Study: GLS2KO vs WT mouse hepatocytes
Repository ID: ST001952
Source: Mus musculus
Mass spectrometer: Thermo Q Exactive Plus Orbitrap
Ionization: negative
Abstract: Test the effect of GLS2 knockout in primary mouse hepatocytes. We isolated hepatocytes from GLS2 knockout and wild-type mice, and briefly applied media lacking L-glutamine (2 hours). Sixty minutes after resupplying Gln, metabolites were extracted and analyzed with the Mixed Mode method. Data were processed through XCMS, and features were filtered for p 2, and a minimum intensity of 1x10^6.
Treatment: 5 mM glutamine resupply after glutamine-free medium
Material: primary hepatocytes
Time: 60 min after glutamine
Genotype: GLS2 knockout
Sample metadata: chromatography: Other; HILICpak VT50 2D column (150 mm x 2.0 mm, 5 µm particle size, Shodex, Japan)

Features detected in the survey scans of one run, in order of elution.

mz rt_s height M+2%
101.0244 871 2.8e5 -
127.0514 873 4.4e5 -
91.0037 877 3.1e5 -
126.9050 880 8.2e7 -
371.9332 880 8.8e6 -
98.9491 880 7.1e6 -
172.0980 880 1.3e6 -
85.0043 881 2.9e6 -
92.0254 881 1.7e6 -
83.0251 881 5.6e5 -
127.0515 882 4.1e5 -
127.0509 887 3.0e5 -
372.9365 888 5.4e5 -
126.7589 890 7.6e5 -
106.0411 892 2.7e5 -
127.0511 893 3.9e5 -
127.0510 896 6.4e5 -
126.7587 896 5.3e5 -
91.0037 896 3.3e5 -
127.0516 900 2.8e5 -
126.7589 902 6.0e5 -
91.0037 905 3.0e5 -
126.7587 907 4.6e5 -
126.7591 910 4.3e5 -
126.7585 915 3.0e5 -
91.0037 922 3.2e5 -
126.7588 929 4.4e5 -
126.7587 935 5.0e5 -
127.0510 935 4.9e5 -
91.0037 935 3.4e5 -
91.0037 943 3.2e5 -
127.0509 943 4.2e5 -
75.0087 950 4.4e6 -
103.0401 950 8.0e5 -
91.0037 950 3.2e5 2
127.0510 959 4.6e5 -
126.7587 960 7.4e5 -
91.0037 964 2.9e5 -
127.0511 972 5.6e5 -
126.7587 977 5.4e5 -
127.0512 979 4.5e5 -
91.0037 981 2.9e5 3
145.0618 983 7.9e5 -
248.9605 983 3.1e5 -
91.0037 985 3.0e5 -
126.7587 995 4.9e5 -
127.0510 996 5.4e5 -
228.0643 1000 2.1e6 1
168.0431 1000 1.3e6 -
126.7585 1005 3.2e5 -
75.0087 1008 4.1e6 -
126.7590 1008 3.3e5 -
224.9031 1013 3.6e5 -
85.0043 1014 2.6e6 -
92.0254 1014 1.5e6 -
194.8924 1014 5.8e5 -
91.0037 1014 3.3e5 -
91.0037 1022 2.7e5 -
127.0510 1023 5.3e5 -
276.7992 1028 8.5e6 -
126.7591 1028 6.2e5 -
127.0510 1029 5.3e5 -
126.7584 1030 4.5e5 -
126.7594 1031 3.7e5 -
126.7587 1039 4.9e5 -
91.0037 1041 2.7e5 -
146.0459 1045 1.3e7 -
295.9403 1045 6.7e5 -
168.0278 1045 4.7e5 -
337.0633 1045 3.7e5 -
371.9332 1046 5.4e6 -
102.0560 1046 1.4e6 -
128.0352 1046 1.2e6 3
327.9068 1046 1.1e6 -
214.0334 1046 5.7e5 -
315.0812 1046 5.3e5 -
236.0153 1046 3.6e5 -
270.8122 1046 3.0e5 -
343.9772 1048 2.6e5 29
98.9491 1049 7.9e6 -
75.0088 1049 3.8e6 -
100.9461 1049 2.6e6 -
98.0248 1049 9.5e5 -
91.0037 1049 3.0e5 -
91.0037 1055 2.9e5 -
127.0510 1056 7.0e5 -
126.7591 1057 6.1e5 -
126.7590 1058 6.9e5 -
110.9853 1058 3.4e5 -
127.0517 1061 3.6e5 -
89.0245 1061 3.5e5 -
127.0509 1072 3.8e5 -
91.0037 1077 2.9e5 -
127.0513 1078 3.6e5 -
126.7588 1079 4.7e5 -
127.0509 1080 4.2e5 -
75.0087 1084 3.7e6 -
91.0037 1084 3.0e5 -
127.0513 1086 4.8e5 -
83.0251 1087 4.1e5 -
